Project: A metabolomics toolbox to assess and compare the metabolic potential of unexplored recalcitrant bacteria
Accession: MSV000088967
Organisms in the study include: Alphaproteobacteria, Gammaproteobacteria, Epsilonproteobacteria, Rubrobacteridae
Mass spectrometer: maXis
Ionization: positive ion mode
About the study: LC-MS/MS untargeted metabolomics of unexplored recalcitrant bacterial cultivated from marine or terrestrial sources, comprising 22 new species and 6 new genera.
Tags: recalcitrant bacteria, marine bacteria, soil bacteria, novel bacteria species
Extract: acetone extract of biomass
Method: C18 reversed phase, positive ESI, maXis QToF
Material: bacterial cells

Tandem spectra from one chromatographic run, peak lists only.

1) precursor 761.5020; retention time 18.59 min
• 184.074: 18
• 185.076: 4
• 761.500: 100

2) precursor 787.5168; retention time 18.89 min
• 70.065: 2
• 110.097: 1
• 116.070: 1
• 733.645: 6
• 787.516: 100

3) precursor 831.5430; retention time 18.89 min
• 551.303: 1
• 763.594: 1
• 771.624: 1
• 831.544: 100

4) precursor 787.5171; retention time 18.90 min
• 507.277: 1
• 733.644: 2
• 787.516: 100

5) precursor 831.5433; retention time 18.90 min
• 551.303: 1
• 831.542: 100

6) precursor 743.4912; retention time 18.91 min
• 741.611: 2
• 743.491: 100

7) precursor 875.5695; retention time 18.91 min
• 595.329: 1
• 667.348: 1
• 875.569: 100

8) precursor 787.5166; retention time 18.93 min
• 507.278: 1
• 733.645: 1
• 787.517: 100

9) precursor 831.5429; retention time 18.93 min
• 551.304: 1
• 831.544: 100

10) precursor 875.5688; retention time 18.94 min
• 595.329: 1
• 667.351: 1
• 875.570: 100

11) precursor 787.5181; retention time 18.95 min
• 507.277: 1
• 733.644: 1
• 787.516: 100

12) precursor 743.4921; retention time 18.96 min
• 463.251: 1
• 741.609: 1
• 743.490: 100

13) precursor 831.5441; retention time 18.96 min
• 551.303: 1
• 623.323: 1
• 831.543: 100

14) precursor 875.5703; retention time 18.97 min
• 595.329: 1
• 667.350: 1
• 875.569: 100

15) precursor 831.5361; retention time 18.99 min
• 551.303: 1
• 831.543: 100

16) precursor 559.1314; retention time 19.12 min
• 147.092: 6
• 307.263: 4
• 559.130: 100

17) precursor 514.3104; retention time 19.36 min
• 514.311: 100

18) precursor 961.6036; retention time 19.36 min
• 961.605: 100

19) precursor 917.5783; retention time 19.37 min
• 917.579: 100

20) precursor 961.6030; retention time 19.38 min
• 961.606: 100

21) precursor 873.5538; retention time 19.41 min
• 737.575: 5
• 813.561: 4
• 871.572: 3
• 873.553: 100

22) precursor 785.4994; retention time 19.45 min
• 184.073: 5
• 785.499: 100

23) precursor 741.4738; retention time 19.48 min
• 137.068: 15
• 195.003: 4
• 627.530: 4
• 739.579: 3
• 741.474: 100

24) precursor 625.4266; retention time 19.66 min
• 625.427: 100
• 625.478: 6

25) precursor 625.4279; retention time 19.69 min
• 283.266: 6
• 625.428: 100

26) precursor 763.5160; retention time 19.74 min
• 507.277: 1
• 763.516: 100

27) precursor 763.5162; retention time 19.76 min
• 763.517: 100

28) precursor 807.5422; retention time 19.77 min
• 551.303: 1
• 747.651: 1
• 807.543: 100

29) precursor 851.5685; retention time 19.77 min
• 595.329: 1
• 851.569: 100

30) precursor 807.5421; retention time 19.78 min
• 551.302: 1
• 747.655: 1
• 807.543: 100
